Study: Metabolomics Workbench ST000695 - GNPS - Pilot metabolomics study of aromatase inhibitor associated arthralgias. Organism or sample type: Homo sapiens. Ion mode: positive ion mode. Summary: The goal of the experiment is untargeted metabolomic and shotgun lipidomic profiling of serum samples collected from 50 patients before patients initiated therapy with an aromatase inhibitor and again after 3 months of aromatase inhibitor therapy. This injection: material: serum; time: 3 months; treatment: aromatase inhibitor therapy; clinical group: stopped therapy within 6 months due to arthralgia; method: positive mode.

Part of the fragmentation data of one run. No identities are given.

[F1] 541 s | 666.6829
59.0623 9
264.2657 1
278.2843 4
279.2843 5
297.2974 1
311.2961 3
313.2675 1
369.3478 6
369.3751 1
607.5455 1
607.5646 3
608.6208 5
621.3030 2
630.6365 2
631.3862 2
631.5488 2
631.5678 1
631.6753 1
648.6491 26
649.3142 6
649.5567 1
666.6735 100

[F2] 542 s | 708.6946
59.0632 12
264.2682 1
407.3172 1
409.3290 4
411.3459 6
435.3466 10
437.3611 4
463.3823 1
521.4457 1
549.4852 16
575.5004 8
603.5378 2
632.6292 3
650.6326 1
691.5860 1
706.4163 1
708.6935 100

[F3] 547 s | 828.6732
116.9688 2
184.0737 10
195.0365 11
550.6324 1
597.5067 2
599.5127 1
601.5048 1
634.5331 1
634.6433 2
645.4883 1
686.6475 1
769.4905 5
770.5692 2
770.5999 1
828.6782 100

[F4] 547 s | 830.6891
184.0732 12
185.0768 1
195.0356 1
519.4407 3
547.4710 1
571.4713 2
573.4973 1
599.5000 5
601.4996 1
601.5189 1
601.5354 1
647.4839 1
647.4995 1
771.4901 1
812.7365 1
813.6584 1
830.6979 100

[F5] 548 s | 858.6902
116.9687 2
184.0718 2
195.0350 42
237.0831 1
547.4757 3
549.4880 2
575.5056 3
585.4500 1
601.5071 1
646.6513 2
763.5059 4
775.5469 2
793.5433 1
811.5715 1
823.6340 1
841.6631 2
841.6927 2
858.6906 100

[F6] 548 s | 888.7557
261.2224 3
571.4686 6
573.4845 6
575.5021 11
577.5184 2
589.4771 4
590.4947 2
591.4919 6
592.4979 2
593.5068 3
597.4816 11
599.5021 9
601.5145 7
615.4825 3
830.7087 6
835.7139 4
853.7239 100
871.7327 6
888.7582 86

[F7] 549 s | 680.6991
59.0626 8
273.2672 2
277.2134 4
295.2258 6
367.3359 5
369.3507 54
439.2013 3
495.2442 2
495.2709 20
551.3288 21
607.3893 29
645.5527 8
645.5777 3
662.6585 4
663.4529 100
663.5718 2
680.7007 75

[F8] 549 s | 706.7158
59.0646 9
125.0017 2
161.1275 2
184.0772 24
287.2698 5
303.2397 6
305.2386 2
339.2980 2
367.3282 9
367.3422 6
369.3518 100
385.3450 12
647.5491 10
648.4581 5
671.5797 42
671.6446 5
689.5873 18
689.7092 21
706.7087 81

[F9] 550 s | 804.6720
184.0734 12
185.0733 1
493.4237 4
495.4376 4
495.4567 1
521.4533 4
545.4625 1
547.4687 1
549.4894 2
573.4832 8
575.5035 13
577.5156 6
601.5109 3
603.5311 1
621.4824 10
745.4782 9
746.5674 2
746.6144 1
769.6515 2
787.6090 1
787.6486 4
804.6794 100

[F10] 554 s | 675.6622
360.3524 70
640.6275 100
658.6434 3
675.6655 23

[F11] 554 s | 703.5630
184.0742 17
247.1302 3
335.2176 4
461.3200 2
509.2804 2
509.3025 2
603.4722 3
614.4619 4
615.4619 6
615.4761 4
615.4985 1
685.5507 8
685.5715 4
686.5511 2
703.5635 100

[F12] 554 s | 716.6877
59.0629 24
59.0899 1
434.3331 1
460.3369 1
578.5305 3
714.3167 2
714.3714 1
714.4223 1
716.6917 100

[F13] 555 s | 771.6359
59.0630 3
184.0800 9
195.0342 9
264.2777 2
431.2957 3
640.6209 7
689.5608 21
753.7078 4
771.6382 100

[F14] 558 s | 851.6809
59.0617 2
116.9698 5
184.0708 2
193.0210 3
195.0361 100
552.4727 3
577.5117 3
578.4730 7
578.5042 4
592.4899 5
681.6278 2
816.6483 3
816.6748 3
851.6710 90

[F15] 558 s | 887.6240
195.0359 97
313.2685 14
550.4825 9
565.4679 17
566.4913 21
574.4759 14
575.5003 25
576.4944 48
587.4792 21
588.4727 23
589.4726 15
589.4915 9
590.4848 26
592.5039 22
596.4883 9
599.4904 18
600.5195 9
602.5344 14
613.4835 28
614.4884 79
852.7126 32
870.7233 100

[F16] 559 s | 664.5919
135.1174 3
147.1109 2
217.1910 3
264.2680 18
282.2925 3
287.2576 10
367.3339 4
367.3500 8
369.3525 100
384.3148 4
496.2524 6
552.3341 2
608.3976 3
628.6299 5
641.6171 6
646.6191 8
646.6511 31
647.5592 24
647.6765 3

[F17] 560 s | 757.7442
83.0858 2
100.1137 25
184.0714 2
195.0407 1
337.2392 3
338.2286 1
338.2444 3
338.2581 1
355.2605 2
356.2548 1
397.2976 2
417.3167 2
696.5792 1
697.5894 17
715.6149 2
739.6120 1
755.1501 2
757.7421 100

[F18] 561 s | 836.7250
184.0729 2
491.4074 2
515.4232 1
523.4717 4
524.4708 1
535.4322 1
537.4486 19
541.4327 1
543.4423 1
549.4857 15
551.5009 6
563.4655 30
565.4810 10
569.4586 1
575.4993 1
577.5167 11
583.4623 1
591.5002 8
597.4783 2
776.6429 1
819.7034 9
836.7260 100

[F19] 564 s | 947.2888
59.0640 5
164.1542 1
945.3032 1
947.2817 100

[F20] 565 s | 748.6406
59.0613 6
184.0701 6
360.3490 10
449.3471 3
475.3650 9
481.4270 3
489.3917 9
533.4570 8
547.4599 8
563.5027 10
565.5038 2
575.4884 2
589.5046 5
640.5950 4
640.6268 14
680.6166 23
730.6836 5
730.7101 7
731.6038 9
731.6399 3
731.7582 22
748.6348 100

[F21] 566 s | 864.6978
547.4702 6
549.4863 58
551.4958 9
564.4640 7
565.4803 54
566.4848 8
567.4384 11
569.4523 31
571.4802 9
573.4829 9
575.5034 17
577.5135 47
590.4806 8
591.4946 100
593.5106 31
595.4620 10
597.4863 23
603.5327 18
619.5286 23
829.7278 9
847.6826 28
847.7341 23

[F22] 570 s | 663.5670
123.1149 3
147.1169 4
161.1314 3
179.1433 3
219.2110 3
233.2304 3
243.2146 2
277.2196 9
285.2570 4
295.2249 26
369.3531 100
495.2500 4
495.2811 5
551.3329 7
589.6299 2
607.3745 3
607.3926 2
645.7023 6
663.5668 61

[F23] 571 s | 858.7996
195.0365 7
275.2054 3
311.2562 3
313.2738 8
337.2764 4
339.2870 3
547.4701 95
549.4875 100
561.4461 4
571.4796 6
573.4892 11
575.4987 65
585.4493 5
599.5068 10
601.5219 4
613.4758 3
627.5256 3
703.5291 3
763.5437 4
823.6727 13
841.6891 45
858.7926 8

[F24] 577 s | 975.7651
59.0622 2
195.0369 1
217.0185 1
781.5361 3
781.5992 4
781.6493 13
972.6058 5
975.7701 100

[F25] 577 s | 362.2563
76.0410 12
81.0682 11
95.0905 6
107.0833 8
109.1002 5
133.1024 7
135.1118 11
205.1937 7
215.1787 10
233.1840 19
251.2031 65
280.2259 8
308.2180 43
308.2486 5
326.2319 100
327.2043 11
327.2482 28
327.2871 17
344.2403 9
344.2553 22
345.3002 12
362.2543 60

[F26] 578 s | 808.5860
59.0626 1
184.0728 9
495.4786 2
521.4538 3
523.4657 4
523.4880 1
535.4468 1
549.4876 7
551.5054 8
577.5151 23
579.5302 2
603.5099 1
603.5348 1
605.5445 1
625.5178 7
748.5172 1
749.4928 3
749.5290 2
791.6764 3
805.9623 1
806.0324 1
808.5825 100

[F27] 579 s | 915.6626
195.0350 100
570.4575 9
577.5154 18
578.5039 11
578.5285 21
580.5420 7
594.4510 7
594.5206 9
598.4925 7
600.5173 12
601.5098 14
602.5190 20
604.5373 51
615.4850 18
616.5012 55
642.5238 15
648.4963 12
857.7034 8
880.7451 38
898.6919 10
898.7251 12
898.7619 51

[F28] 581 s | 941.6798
116.9680 8
195.0360 100
578.5223 5
596.4607 5
596.4771 5
603.5286 3
604.5448 5
620.5347 4
621.4934 9
622.4990 8
623.4946 3
639.5038 5
641.4662 4
642.5104 4
756.5623 5
883.7095 3
906.7289 3
906.7726 5
921.6649 3
924.7577 8
924.7886 5
941.6744 85

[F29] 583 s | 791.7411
491.4076 30
492.4111 49
493.4256 62
494.4275 100
495.4387 49
496.4422 77
517.4227 42
518.4271 82
519.4379 32
520.4417 58
522.4591 23
545.4551 35
546.4561 77
547.4721 17
548.4724 40
573.4851 24
574.4887 73
575.5005 22
576.5040 65
602.5176 46
604.5364 14
774.6660 48

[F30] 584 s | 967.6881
116.9681 5
195.0356 93
288.2461 2
385.2791 4
621.4838 15
622.4515 2
622.4905 11
645.4801 12
646.4892 8
647.4858 6
647.5121 4
648.5085 7
672.5065 2
672.5273 4
950.7227 6
950.7505 8
967.6992 100

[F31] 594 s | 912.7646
339.2885 2
523.4713 1
575.4966 2
577.5154 9
591.5024 1
599.5009 3
601.5149 47
603.5320 22
613.4788 3
615.4979 2
625.5165 4
877.7286 2
895.7330 13
912.7624 100

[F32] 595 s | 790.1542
125.0051 8
184.0722 100
185.0767 19
186.0806 5
490.4787 8
490.4984 6
492.5187 73
517.4365 4
536.5476 12
551.5012 6
772.7278 15
772.7581 47

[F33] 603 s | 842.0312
184.0770 64
507.4354 14
509.4683 100
521.4603 22
533.4586 51
535.4547 22
542.5270 22
547.4581 36
547.4790 11
549.4853 7
551.5035 15
552.5053 60
553.5121 7
554.5091 60
561.4629 7
561.4910 83
568.5059 30
574.4928 8
580.4958 8
589.5348 23
806.6433 36
824.7564 73

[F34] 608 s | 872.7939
313.2724 8
549.4848 28
550.4911 74
551.4937 66
572.4733 18
573.4808 32
574.4899 43
575.4976 67
576.5055 62
577.5101 70
578.5207 20
579.5236 20
597.4867 15
598.4907 57
599.4947 80
600.5043 25
601.5094 29
603.5272 6
627.5251 7
837.7238 12
855.7333 100
869.9529 8

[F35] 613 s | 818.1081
184.0741 33
252.2687 14
261.2176 8
313.2709 2
518.5299 100
545.4477 6
573.4997 12
782.6947 11
782.7421 11

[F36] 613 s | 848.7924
263.2369 3
547.4706 14
548.4747 43
549.4813 71
550.4896 91
551.4924 91
552.5058 5
553.5075 5
573.4865 22
574.4901 80
575.4941 100
576.5046 71
577.5081 80
578.5208 4
579.5231 5
601.5167 7
602.5210 29
603.5243 40
605.5374 3
813.7188 6
831.7309 31
846.0322 4

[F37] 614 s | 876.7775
574.4885 1
575.4940 4
576.4996 9
577.5080 13
578.5121 13
579.5132 9
580.5245 1
600.5056 2
601.5093 5
602.5099 9
603.5184 8
604.5256 4
605.5302 3
841.7449 1
858.7510 1
859.7526 8
876.7797 100

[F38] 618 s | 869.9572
311.2503 13
535.4724 73
537.4651 17
537.4942 93
547.4757 19
548.4872 7
549.4839 54
553.4978 5
561.4894 94
563.4601 5
563.4990 68
568.4341 7
570.5559 7
575.5003 100
577.5334 5
580.5355 5
589.5188 64
591.5416 8
603.5178 5
811.5956 23
811.6132 6
852.8153 9

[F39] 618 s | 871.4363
314.2704 15
523.4703 41
549.4930 69
549.5220 15
550.4960 58
551.4991 51
552.4986 29
552.5196 29
571.4720 20
573.4803 19
573.5010 18
574.4988 35
575.4993 47
577.5122 15
577.5231 25
597.4914 100
598.4880 84
599.5032 21
601.5155 16
604.5347 18
853.7260 65
854.7120 33

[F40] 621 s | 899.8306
261.2207 5
339.2893 6
549.4857 4
550.4887 6
575.5012 12
576.5057 21
577.5172 15
578.5208 26
597.4836 6
598.4890 11
599.5015 61
600.5043 100
601.5172 51
602.5197 90
603.5333 30
604.5359 58
625.5168 15
626.5206 35
628.5357 7
864.7479 11
882.7587 82
896.8929 6

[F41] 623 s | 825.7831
523.4686 10
524.4741 34
525.4775 52
526.4802 36
549.4868 10
550.4900 51
551.4938 100
552.4977 89
553.5090 25
554.5108 19
577.5173 4
578.5200 19
579.5247 42
580.5270 38
808.7309 3

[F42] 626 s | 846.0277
135.1182 7
184.0720 17
243.2061 14
287.2748 10
288.2396 11
369.3498 77
547.4686 22
573.4982 7
575.5143 22
787.6012 100
828.8186 18

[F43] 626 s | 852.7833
549.4774 1
550.4888 3
551.4933 7
552.4971 11
553.5005 11
554.5102 7
555.5098 4
575.4982 1
576.5038 5
577.5040 16
578.5094 21
579.5131 17
580.5280 6
581.5266 4
605.5355 1
606.5515 1
607.5394 1
835.7286 1
835.7667 1
852.7784 100

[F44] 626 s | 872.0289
184.0793 3
524.4729 7
549.4931 4
549.5129 4
550.4982 8
551.4941 15
571.4739 13
573.4611 5
573.4757 12
574.5076 25
575.4812 13
575.5126 11
576.4956 8
597.4886 7
597.5093 4
598.4672 6
599.4911 4
853.7241 100
854.7330 18
869.9261 9

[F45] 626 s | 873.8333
203.1799 4
269.2262 5
287.2374 7
288.2430 4
313.2734 13
314.2761 8
549.4849 5
550.4911 6
551.5002 64
552.5044 100
573.4862 13
574.4913 32
575.5000 33
576.5051 52
577.5172 28
578.5198 44
599.5026 42
600.5043 97
601.5193 12
602.5198 13
838.7346 7
856.7452 53

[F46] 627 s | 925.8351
203.1789 5
269.2262 5
287.2365 8
313.2556 4
339.2887 7
576.5047 4
577.5154 18
578.5192 28
602.5215 5
603.5321 55
604.5355 100
606.5485 5
623.4980 7
624.5027 18
625.5163 22
626.5193 47
627.5278 9
628.5336 19
651.5300 10
652.5345 26
890.7584 4
908.7726 58

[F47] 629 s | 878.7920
59.0639 1
575.4983 1
576.5066 4
577.5104 11
578.5143 17
579.5224 17
580.5303 12
581.5328 7
602.5242 4
603.5258 10
604.5284 15
605.5338 11
606.5455 2
607.5497 1
843.7574 1
861.7700 4
875.9790 1
878.7986 100

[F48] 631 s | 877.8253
264.2404 2
265.2467 2
314.2769 2
563.5026 3
575.4993 16
576.5051 46
577.5108 91
578.5157 100
579.5246 76
580.5272 56
581.5360 3
582.5443 2
589.5153 3
601.5196 6
602.5213 40
603.5236 87
604.5281 73
605.5408 9
606.5446 8
842.7535 4
860.7623 27
874.9758 3

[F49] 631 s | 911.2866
264.2716 4
565.5172 14
577.5151 6
599.5220 3
605.8369 7
605.8575 6
606.8466 70
607.8539 73
608.8335 10
608.8625 81
609.8669 72
610.8704 46
610.8926 3
611.8754 40
612.8510 3
612.8848 11
617.8521 5
623.4944 8
649.4985 7
652.5396 5
905.7158 12
905.7589 100

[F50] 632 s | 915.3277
592.5389 1
609.8636 3
610.8723 37
611.8773 40
612.8829 22
613.8901 7
614.8940 1
896.8694 2
915.3315 100

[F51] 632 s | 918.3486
612.8825 10
613.8895 99
614.8947 10
918.3489 100

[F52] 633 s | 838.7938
523.4755 8
536.4724 4
537.4860 18
538.4894 53
539.4926 50
549.4917 4
550.4891 17
551.4926 24
552.5049 19
553.5095 19
563.5016 20
564.5052 75
565.5075 100
566.5211 10
567.5247 12
577.5182 9
578.5207 33
579.5216 41
580.5439 4
592.5349 5
593.5407 13
821.7448 4

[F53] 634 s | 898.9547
203.1786 4
269.2261 4
287.2363 7
313.2722 8
339.2891 6
551.4996 24
575.5029 5
577.5172 100
579.5322 7
597.4848 4
599.5016 37
601.5161 14
603.5308 6
625.5189 44
627.5319 3
881.7550 29
895.9061 3

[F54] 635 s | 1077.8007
116.9679 3
184.0722 3
195.0359 86
577.5100 3
850.7721 5
850.8163 4
851.7878 5
882.7549 8
883.7617 30
1077.7970 100

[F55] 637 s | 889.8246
566.5236 4
575.5049 5
576.5051 7
577.5131 3
578.5230 5
587.5010 5
588.5032 7
589.5175 44
590.5193 100
591.5321 33
592.5371 67
601.5153 34
602.5208 66
603.5327 13
604.5355 23
615.5359 8
615.6191 3
616.5336 18
618.5431 4
854.7707 3
871.8673 21
872.7737 18

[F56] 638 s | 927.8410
203.1791 6
269.2261 6
287.2372 10
288.2398 5
339.2895 6
341.3048 6
342.3065 4
577.5172 7
578.5200 12
603.5298 6
604.5359 11
605.5486 53
606.5528 100
625.5176 16
626.5204 36
627.5315 22
628.5376 41
653.5480 6
654.5509 16
892.7795 4
910.7907 47
924.8349 4

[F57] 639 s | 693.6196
161.1309 2
369.3519 24
370.3537 94
371.3587 100
372.3601 34
693.6255 45

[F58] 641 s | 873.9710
243.2092 9
369.3501 59
551.4865 8
552.4930 34
573.5024 23
574.4932 25
574.5854 58
575.4985 95
576.5110 100
577.5086 20
577.5289 10
578.5253 40
599.5147 24
600.5017 83
600.6061 10
600.6217 10
601.5124 24
602.5048 17
602.5244 10
603.5323 14
856.7391 42
856.8658 7

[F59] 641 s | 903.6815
265.2528 3
339.2882 2
575.5027 2
576.5044 4
577.5164 3
578.5220 6
601.5182 29
602.5214 48
603.5327 80
604.5350 100
605.5502 26
606.5519 44
629.5480 5
630.5527 11
868.7772 3
886.7917 18
900.9159 3

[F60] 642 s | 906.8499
59.0624 2
576.5009 4
577.5176 4
578.5187 3
579.5139 4
580.5341 3
601.5234 6
602.5201 15
603.5306 31
604.5351 62
605.5382 90
606.5449 100
607.5463 71
608.5592 22
609.5588 11
631.5602 3
632.5518 2
633.5639 5
889.8015 14
